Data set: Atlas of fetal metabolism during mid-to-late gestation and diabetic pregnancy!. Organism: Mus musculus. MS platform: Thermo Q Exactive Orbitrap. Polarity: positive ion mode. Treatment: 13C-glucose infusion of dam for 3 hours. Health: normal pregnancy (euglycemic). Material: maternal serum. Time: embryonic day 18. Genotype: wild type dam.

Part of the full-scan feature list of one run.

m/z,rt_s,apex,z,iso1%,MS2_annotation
590.358,82,1.5e6,-,-,
509.277,82,4.4e5,-,-,
504.322,86,7.2e7,1,31,
487.295,86,2.0e6,1,29,
532.353,86,1.9e6,-,-,
363.236,86,1.1e6,-,-,
288.687,86,5.9e5,-,-,
328.199,86,4.3e5,3,80,
518.338,86,4.1e5,-,-,
359.732,86,3.9e5,-,-,
654.329,88,2.1e7,1,34,
256.850,88,4.3e6,3,50,
389.252,88,3.2e6,3,72,
351.242,88,3.2e6,3,61,
294.860,88,2.6e6,3,55,
263.683,88,1.6e6,2,29,
292.191,88,1.5e6,2,31,
637.301,88,1.5e6,1,32,
362.985,88,1.4e6,2,36,
638.334,88,1.4e6,1,30,
334.478,88,1.4e6,-,-,
290.188,88,1.3e6,3,44,
904.587,88,1.3e6,1,48,
72.703,88,1.2e6,-,-,
334.728,88,1.2e6,-,-,
764.519,88,1.2e6,1,63,
350.205,88,1.1e6,-,-,
540.424,88,1.1e6,1,32,
292.442,88,1.1e6,-,-,
263.934,88,1.1e6,-,-,
384.580,88,1.0e6,3,52,
672.340,88,7.8e5,-,-,
89.729,88,7.2e5,-,-,
290.589,88,6.6e5,-,-,
801.549,88,6.1e5,1,58,
568.455,88,5.8e5,-,-,
491.794,88,5.4e5,2,43,
780.551,88,5.0e5,1,44,
357.213,88,4.9e5,-,-,
322.193,88,4.8e5,-,-,
973.583,88,4.8e5,-,-,
359.481,88,4.5e5,-,-,
427.263,88,4.3e5,-,-,
405.523,88,4.1e5,-,-,
806.566,91,2.7e7,1,50,PC 38:6; C46H80NO8P [M+H]+
758.566,91,1.2e7,1,50,PC 34:2; C42H80NO8P [M+H]+
782.566,91,8.6e6,1,49,
768.566,91,7.4e6,1,53,
834.597,91,7.0e6,1,50,PC 40:6; C48H84NO8P [M+H]+
384.770,91,5.3e6,2,44,
810.598,91,3.8e6,1,49,PC 38:4; C46H84NO8P [M+H]+
918.574,91,3.5e6,1,57,
300.197,91,3.5e6,2,39,
786.597,91,3.0e6,1,56,
282.149,91,2.7e6,-,-,
441.786,91,2.6e6,2,45,
89.618,91,1.5e6,-,-,
434.778,91,1.5e6,2,53,
526.359,91,1.4e6,2,60,
583.375,91,1.1e6,2,70,
483.645,91,1.1e6,3,81,
445.634,91,1.1e6,3,91,
832.581,91,9.1e5,1,56,
282.158,91,8.0e5,-,-,
336.566,91,8.0e5,-,-,
327.336,91,7.6e5,-,-,
599.388,91,7.5e5,1,29,
312.324,91,7.2e5,-,-,
756.550,91,6.7e5,1,57,
84.284,91,6.3e5,-,-,
91.286,91,6.3e5,-,-,
338.341,91,5.8e5,-,-,
419.314,91,5.7e5,-,-,
792.550,91,5.0e5,-,-,
86.951,91,4.7e5,-,-,
405.775,91,4.5e5,-,-,
405.272,91,4.5e5,-,-,
902.578,91,4.3e5,-,-,
85.396,91,3.8e5,-,-,
468.189,94,3.3e6,1,22,
591.580,94,3.3e6,1,42,
466.174,94,3.1e6,1,26,
310.309,94,2.7e6,1,26,
282.291,94,2.5e6,1,32,
293.190,94,2.0e6,2,36,
563.595,94,1.4e6,-,-,
247.241,94,1.1e6,-,-,
563.896,94,1.1e6,1,32,
593.596,94,1.0e6,1,51,
766.552,94,9.8e5,1,60,
563.186,94,8.9e5,1,50,
245.225,94,8.4e5,-,-,
282.303,94,7.5e5,-,-,
280.275,94,7.2e5,-,-,
383.763,94,7.0e5,-,-,
394.351,94,6.3e5,-,-,
438.377,94,5.3e5,-,-,
589.564,94,4.7e5,-,-,
916.558,94,4.7e5,-,-,
256.178,94,4.6e5,-,-,
323.304,94,4.2e5,-,-,
301.320,94,4.1e5,-,-,
299.257,94,3.9e5,-,-,
282.278,97,5.4e8,1,20,
563.549,97,2.8e8,1,40,
561.533,97,6.5e7,1,38,
299.304,97,3.0e7,1,19,C18H39N2O+
297.289,97,1.8e7,1,19,
284.293,97,1.5e7,1,20,
559.518,97,4.9e6,1,41,
404.217,97,4.7e6,1,19,
387.191,97,3.2e6,1,27,
451.162,97,1.8e6,1,19,
399.249,97,1.2e6,-,-,
362.757,97,1.2e6,2,45,
416.226,97,1.2e6,1,22,
280.278,97,1.1e6,-,-,
563.906,97,1.1e6,2,50,
313.142,97,1.0e6,-,-,
280.214,97,1.0e6,-,-,
280.386,97,8.8e5,-,-,
563.203,97,8.1e5,-,-,
279.158,97,7.4e5,-,-,
474.231,97,6.2e5,-,-,
619.611,97,6.1e5,-,-,
278.185,97,6.1e5,-,-,
730.418,97,6.1e5,-,-,
140.885,97,5.8e5,-,-,
585.372,97,5.7e5,-,-,
482.403,97,5.2e5,-,-,
432.236,97,4.9e5,-,-,
212.200,97,4.2e5,-,-,
280.263,100,1.5e8,1,19,
404.205,100,7.9e7,1,25,C22H30NO6+
537.533,100,3.7e7,1,37,C34H69N2O2+
387.179,100,2.2e7,1,24,
243.182,100,7.1e6,2,37,
298.273,100,7.0e6,1,20,
278.247,100,5.4e6,1,19,
263.236,100,4.6e6,1,23,C18H31O+
535.518,100,4.3e6,1,36,
282.153,100,3.1e6,1,14,
265.251,100,3.0e6,1,25,
509.502,100,2.6e6,1,30,
294.241,100,2.4e6,1,20,
282.299,100,1.5e6,-,-,
563.698,100,1.4e6,1,40,
267.122,100,1.4e6,-,-,
485.357,100,1.3e6,-,-,
242.174,100,1.3e6,-,-,
389.921,100,1.0e6,-,-,
668.450,100,8.7e5,-,-,
282.252,100,8.6e5,-,-,
283.154,100,5.8e5,-,-,
270.242,100,5.7e5,-,-,
105.070,100,5.4e5,-,-,
418.184,100,5.3e5,-,-,
540.551,100,5.3e5,-,-,
105.069,100,5.1e5,-,-,
325.320,100,4.4e5,-,-,
669.466,100,4.3e5,-,-,
403.992,100,4.1e5,-,-,
256.262,102,2.9e7,1,18,Palmitamide; C16H33NO [M+H]+
419.168,102,6.9e6,1,27,C22H27O8+
568.337,102,6.2e6,1,35,LPC 22:6; C30H50NO7P [M+H]+
420.200,102,4.9e6,1,26,
296.257,102,4.9e6,1,20,
316.283,102,4.5e6,1,20,
283.116,102,4.4e6,1,17,
403.174,102,3.2e6,1,44,
316.211,102,2.8e6,1,14,
228.231,102,2.5e6,1,16,
401.158,102,2.3e6,1,27,
282.221,102,1.8e6,-,-,
526.291,102,1.7e6,1,40,
511.518,102,1.6e6,1,40,
312.252,102,1.3e6,-,-,
272.185,102,1.2e6,-,-,
310.236,102,1.1e6,-,-,
282.340,102,1.1e6,-,-,
282.209,102,1.1e6,1,23,
70.569,102,1.0e6,-,-,
292.226,102,9.2e5,-,-,
119.048,102,6.7e5,-,-,
121.064,102,6.6e5,-,-,
430.201,102,5.8e5,-,-,
280.384,102,5.7e5,-,-,
175.096,102,5.7e5,-,-,
434.179,102,4.5e5,-,-,
273.289,102,4.4e5,-,-,
295.273,102,4.2e5,-,-,
300.179,102,4.0e5,-,-,
524.369,105,1.3e7,1,27,LPC 18:0; C26H54NO7P [M+H]+
436.195,105,4.4e6,1,22,
314.268,105,2.7e6,1,18,
522.355,105,1.6e6,1,36,
282.247,105,1.4e6,-,-,
200.200,105,1.3e6,-,-,
481.471,105,1.2e6,-,-,
282.213,105,1.0e6,1,23,
